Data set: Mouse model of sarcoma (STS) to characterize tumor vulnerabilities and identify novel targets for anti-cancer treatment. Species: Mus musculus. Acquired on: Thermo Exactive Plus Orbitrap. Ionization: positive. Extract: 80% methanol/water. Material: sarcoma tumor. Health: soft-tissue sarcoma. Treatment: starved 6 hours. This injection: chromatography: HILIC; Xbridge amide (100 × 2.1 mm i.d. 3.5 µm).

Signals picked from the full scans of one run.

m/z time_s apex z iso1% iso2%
468.311 136 4.8e4 - - -
123.059 137 4.9e4 - - -
99.092 137 3.3e4 - - -
567.582 137 3.3e4 - - -
343.209 137 2.8e4 - - -
352.312 137 2.8e4 - - -
151.006 137 2.7e4 - - -
496.379 139 3.8e5 1 39 -
369.348 139 2.1e5 1 25 -
637.624 139 1.4e5 - - -
628.195 139 1.4e5 - - -
369.300 139 1.3e5 - - -
399.358 139 9.3e4 - - -
593.598 139 4.4e4 - - -
367.281 139 4.2e4 - - -
324.327 139 3.6e4 - - -
332.294 139 3.5e4 - - -
278.248 139 3.3e4 - - -
150.027 139 2.9e4 - - -
71.073 139 2.8e4 - - -
418.332 139 2.6e4 - - -
351.233 140 1.2e5 2 51 -
205.086 140 2.9e4 - - -
336.326 141 4.6e5 1 25 -
298.311 141 4.5e5 1 21 -
183.186 141 7.7e4 - - -
693.489 141 6.5e4 1 67 -
135.003 141 5.4e4 - - -
345.204 141 5.3e4 - - -
435.167 141 5.3e4 - - -
358.303 141 5.2e4 - - -
355.369 141 3.1e4 - - -
449.324 141 3.0e4 - - -
86.096 142 3.9e5 1 5 -
389.254 142 3.6e5 3 71 -
292.443 142 3.6e5 - - -
155.154 142 3.6e5 1 9 -
386.342 142 3.5e5 1 29 -
193.131 142 3.1e5 - - -
375.214 142 2.5e5 1 20 -
342.337 142 2.3e5 1 19 -
385.331 142 1.9e5 - - -
263.685 142 1.5e5 - - -
221.163 142 1.5e5 - - -
249.191 142 1.5e5 - - -
256.851 142 1.5e5 3 63 -
359.316 142 1.5e5 - - -
433.379 142 1.3e5 1 37 -
272.688 142 1.2e5 2 57 -
665.656 142 1.0e5 1 42 -
351.243 142 9.8e4 3 73 -
320.238 142 9.4e4 - - -
263.935 142 8.9e4 - - -
629.196 142 8.4e4 1 59 -
123.052 142 7.0e4 - - -
294.222 142 6.7e4 - - -
395.363 142 6.4e4 - - -
448.400 142 6.1e4 - - -
257.136 142 5.3e4 - - -
376.342 142 5.3e4 - - -
484.378 142 5.3e4 - - -
341.306 142 4.7e4 - - -
717.489 142 3.9e4 - - -
271.189 142 3.6e4 - - -
475.390 142 3.4e4 - - -
399.346 142 3.4e4 - - -
359.750 142 3.3e4 - - -
584.882 142 3.0e4 - - -
340.321 142 3.0e4 - - -
163.133 142 2.8e4 - - -
221.122 142 2.8e4 - - -
371.102 142 2.8e4 - - -
104.107 143 3.8e5 - - -
74.071 143 2.3e5 - - -
198.043 143 1.8e5 - - -
71.084 143 9.5e4 - - -
318.223 143 9.5e4 - - -
500.395 143 6.6e4 - - -
168.033 143 5.0e4 - - -
181.038 143 4.5e4 - - -
237.137 143 4.4e4 - - -
697.365 143 4.4e4 - - -
221.020 143 4.0e4 - - -
304.228 143 3.9e4 - - -
725.397 143 3.5e4 - - -
148.043 143 3.2e4 - - -
160.133 143 2.9e4 - - -
753.428 143 2.9e4 - - -
173.079 143 2.8e4 - - -
133.080 143 2.2e4 - - -
713.067 145 4.2e5 1 12 -
338.051 145 3.9e5 - - -
340.048 145 2.9e5 - - -
336.053 145 2.0e5 - - -
179.041 145 1.4e5 - - -
177.044 145 1.3e5 - - -
342.044 145 1.2e5 - - -
391.053 145 1.1e5 - - -
393.051 145 1.1e5 - - -
283.050 145 6.8e4 - - -
